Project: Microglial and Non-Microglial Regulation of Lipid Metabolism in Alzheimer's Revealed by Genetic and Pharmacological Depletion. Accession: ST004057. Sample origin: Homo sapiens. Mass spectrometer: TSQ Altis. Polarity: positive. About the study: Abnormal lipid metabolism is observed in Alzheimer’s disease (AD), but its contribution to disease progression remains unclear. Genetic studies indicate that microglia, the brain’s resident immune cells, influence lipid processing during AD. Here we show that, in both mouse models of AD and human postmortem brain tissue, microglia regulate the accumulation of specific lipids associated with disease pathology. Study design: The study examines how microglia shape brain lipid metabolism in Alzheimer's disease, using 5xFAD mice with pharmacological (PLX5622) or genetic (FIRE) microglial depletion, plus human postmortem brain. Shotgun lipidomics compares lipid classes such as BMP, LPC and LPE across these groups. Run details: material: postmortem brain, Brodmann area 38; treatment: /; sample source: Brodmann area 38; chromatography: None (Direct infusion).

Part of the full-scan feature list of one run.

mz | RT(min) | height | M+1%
635.2 | 1.00 | 2.2e5 | -
684.9 | 1.00 | 2.2e5 | -
648.2 | 1.00 | 2.0e5 | -
615.8 | 5.02 | 2.4e5 | -
660.5 | 5.04 | 2.3e5 | -
720.1 | 5.04 | 2.2e5 | -
910.2 | 5.04 | 2.0e5 | -
889.0 | 5.05 | 2.0e5 | -
659.3 | 5.05 | 1.4e5 | -
666.5 | 5.06 | 2.1e5 | -
905.5 | 5.06 | 2.0e5 | -
934.9 | 5.08 | 2.2e5 | -
605.8 | 5.08 | 2.2e5 | -
623.9 | 5.08 | 1.8e5 | -
662.2 | 5.09 | 2.4e5 | -
939.4 | 5.09 | 2.2e5 | 83
634.6 | 5.09 | 2.1e5 | -
656.4 | 5.09 | 2.0e5 | -
702.0 | 5.09 | 1.9e5 | -
992.9 | 5.09 | 1.8e5 | -
840.3 | 5.10 | 2.4e5 | -
649.3 | 5.10 | 2.4e5 | -
639.2 | 5.10 | 2.1e5 | -
955.2 | 5.10 | 2.0e5 | -
882.4 | 5.10 | 1.7e5 | -
888.1 | 5.12 | 2.3e5 | -
943.3 | 5.13 | 2.4e5 | -
844.4 | 5.13 | 2.3e5 | -
971.0 | 5.13 | 2.3e5 | -
751.1 | 5.13 | 2.2e5 | -
892.2 | 5.13 | 1.9e5 | -
919.4 | 5.13 | 1.6e5 | -
983.2 | 5.14 | 2.1e5 | -
981.1 | 5.14 | 2.0e5 | -
941.1 | 5.14 | 2.0e5 | -
611.4 | 5.14 | 1.6e5 | -
877.2 | 5.16 | 2.3e5 | -
987.4 | 5.16 | 2.2e5 | -
881.4 | 5.16 | 2.2e5 | -
889.2 | 5.16 | 2.0e5 | -
936.0 | 5.16 | 1.9e5 | -
671.8 | 5.16 | 1.9e5 | -
890.9 | 5.17 | 2.3e5 | -
886.0 | 5.17 | 2.1e5 | -
891.8 | 5.17 | 2.1e5 | -
903.5 | 5.18 | 2.3e5 | -
656.5 | 5.18 | 2.2e5 | -
899.2 | 5.18 | 2.1e5 | -
958.9 | 5.18 | 2.0e5 | -
644.5 | 5.18 | 1.8e5 | -
638.1 | 5.18 | 1.7e5 | -
719.5 | 5.20 | 2.4e5 | -
919.8 | 5.20 | 2.3e5 | -
686.3 | 5.20 | 2.2e5 | -
636.3 | 5.20 | 2.2e5 | -
837.1 | 5.20 | 2.1e5 | -
960.7 | 5.20 | 2.1e5 | -
977.3 | 5.20 | 2.1e5 | -
660.1 | 5.20 | 2.0e5 | -
856.8 | 5.20 | 2.0e5 | -
936.4 | 5.20 | 1.9e5 | -
888.9 | 5.21 | 2.4e5 | -
880.8 | 5.21 | 2.0e5 | -
907.7 | 5.22 | 2.3e5 | -
620.0 | 5.22 | 2.2e5 | -
951.2 | 5.22 | 2.1e5 | -
985.6 | 5.22 | 1.8e5 | -
624.2 | 5.22 | 1.8e5 | -
980.6 | 5.24 | 2.3e5 | -
640.6 | 5.24 | 2.2e5 | -
994.1 | 5.25 | 2.3e5 | 100
673.6 | 5.25 | 2.3e5 | -
975.9 | 5.25 | 2.2e5 | -
978.3 | 5.25 | 2.1e5 | -
612.0 | 5.25 | 2.1e5 | -
726.3 | 5.25 | 2.1e5 | -
610.0 | 5.25 | 1.9e5 | -
885.1 | 5.26 | 2.4e5 | -
627.5 | 5.26 | 2.4e5 | -
677.9 | 5.26 | 2.3e5 | -
657.0 | 5.26 | 2.3e5 | -
613.1 | 5.26 | 2.3e5 | -
616.5 | 5.26 | 2.2e5 | -
869.3 | 5.26 | 2.2e5 | -
611.0 | 5.26 | 2.1e5 | -
866.2 | 5.26 | 2.0e5 | -
684.8 | 5.26 | 1.7e5 | -
837.5 | 5.26 | 1.5e5 | -
614.8 | 5.28 | 2.0e5 | -
992.3 | 5.28 | 1.9e5 | -
666.1 | 5.28 | 1.8e5 | -
623.8 | 5.28 | 1.3e5 | -
888.6 | 5.29 | 2.3e5 | -
868.5 | 5.29 | 2.3e5 | -
617.0 | 5.29 | 2.2e5 | -
965.5 | 5.29 | 2.2e5 | -
604.4 | 5.29 | 1.9e5 | -
996.4 | 5.30 | 2.0e5 | -
687.2 | 5.32 | 2.2e5 | -
686.7 | 5.32 | 2.1e5 | -
987.2 | 5.34 | 1.5e5 | -
993.1 | 5.36 | 1.7e5 | -
935.1 | 5.37 | 2.3e5 | -
853.8 | 5.37 | 2.3e5 | -
642.6 | 5.37 | 2.0e5 | -
867.6 | 5.38 | 2.4e5 | -
983.7 | 5.38 | 2.3e5 | -
900.1 | 5.38 | 2.2e5 | -
952.0 | 5.38 | 2.2e5 | -
872.8 | 5.38 | 2.1e5 | -
979.9 | 5.38 | 1.7e5 | -
940.0 | 5.40 | 2.2e5 | -
611.4 | 5.40 | 2.2e5 | -
614.0 | 5.40 | 1.7e5 | -
684.3 | 5.41 | 2.1e5 | -
999.4 | 5.41 | 2.0e5 | -
995.3 | 5.42 | 2.3e5 | -
926.2 | 5.42 | 2.3e5 | -
891.2 | 5.42 | 2.2e5 | -
967.3 | 5.42 | 2.1e5 | -
994.5 | 5.44 | 2.2e5 | -
960.2 | 5.44 | 2.1e5 | -
727.2 | 5.44 | 2.1e5 | -
925.3 | 5.44 | 2.0e5 | -
997.2 | 5.44 | 1.7e5 | -
887.1 | 5.45 | 2.1e5 | -
919.6 | 5.45 | 1.7e5 | -
872.2 | 5.46 | 2.2e5 | -
687.5 | 5.46 | 1.8e5 | -
989.0 | 5.46 | 1.8e5 | -
940.4 | 5.46 | 1.7e5 | -
662.1 | 5.48 | 2.3e5 | -
868.9 | 5.48 | 2.3e5 | -
933.8 | 5.48 | 2.2e5 | -
985.1 | 5.48 | 2.1e5 | -
677.2 | 5.48 | 2.1e5 | -
612.1 | 5.48 | 1.9e5 | -
976.2 | 5.48 | 1.6e5 | -
604.0 | 5.49 | 2.4e5 | -
865.2 | 5.49 | 2.2e5 | -
907.9 | 5.49 | 2.1e5 | -
983.9 | 5.49 | 1.6e5 | -
622.6 | 5.49 | 1.6e5 | -
884.7 | 5.50 | 2.3e5 | -
992.9 | 5.50 | 2.0e5 | -
639.8 | 5.50 | 1.9e5 | -
618.3 | 5.52 | 2.3e5 | -
944.0 | 5.53 | 2.4e5 | -
899.1 | 5.53 | 1.8e5 | -
642.3 | 5.54 | 2.3e5 | -
687.8 | 5.54 | 2.3e5 | -
967.1 | 5.54 | 2.1e5 | -
975.0 | 5.54 | 1.9e5 | -
895.6 | 5.56 | 2.3e5 | -
863.2 | 5.56 | 2.3e5 | -
612.6 | 5.56 | 2.1e5 | -
614.5 | 5.56 | 1.9e5 | -
959.8 | 5.57 | 2.4e5 | -
935.8 | 5.57 | 2.4e5 | -
874.1 | 5.57 | 2.3e5 | -
611.2 | 5.57 | 2.3e5 | -
939.5 | 5.57 | 2.1e5 | -
690.3 | 5.57 | 1.8e5 | -
953.7 | 5.58 | 2.3e5 | -
909.2 | 5.58 | 2.3e5 | -
880.7 | 5.58 | 2.3e5 | -
908.4 | 5.58 | 2.2e5 | -
999.0 | 5.58 | 2.1e5 | -
925.1 | 5.58 | 2.0e5 | -
953.1 | 5.58 | 1.8e5 | -
940.8 | 5.60 | 2.3e5 | 90
955.5 | 5.60 | 2.2e5 | -
966.3 | 5.60 | 2.0e5 | -
638.0 | 5.60 | 1.8e5 | -
983.4 | 5.60 | 1.6e5 | -
883.0 | 5.61 | 2.2e5 | -
616.9 | 5.61 | 2.1e5 | -
955.1 | 5.61 | 2.0e5 | -
987.5 | 5.61 | 1.9e5 | -
823.2 | 5.61 | 1.6e5 | -
678.7 | 5.62 | 2.1e5 | -
919.0 | 5.62 | 2.1e5 | -
662.5 | 5.64 | 2.4e5 | -
626.0 | 5.64 | 2.2e5 | -
826.0 | 5.64 | 2.2e5 | -
934.0 | 5.64 | 2.2e5 | -
873.5 | 5.65 | 2.3e5 | -
777.2 | 5.65 | 2.0e5 | -
864.2 | 5.65 | 1.9e5 | -
950.6 | 5.65 | 1.7e5 | -
727.2 | 5.66 | 2.4e5 | -
685.0 | 5.66 | 2.0e5 | -
660.4 | 5.68 | 2.3e5 | -
611.5 | 5.68 | 2.3e5 | -
944.6 | 5.68 | 2.3e5 | -
985.6 | 5.68 | 2.2e5 | -
892.3 | 5.68 | 2.1e5 | -
910.0 | 5.68 | 1.9e5 | -
676.4 | 5.69 | 2.4e5 | -
956.2 | 5.69 | 2.2e5 | 84
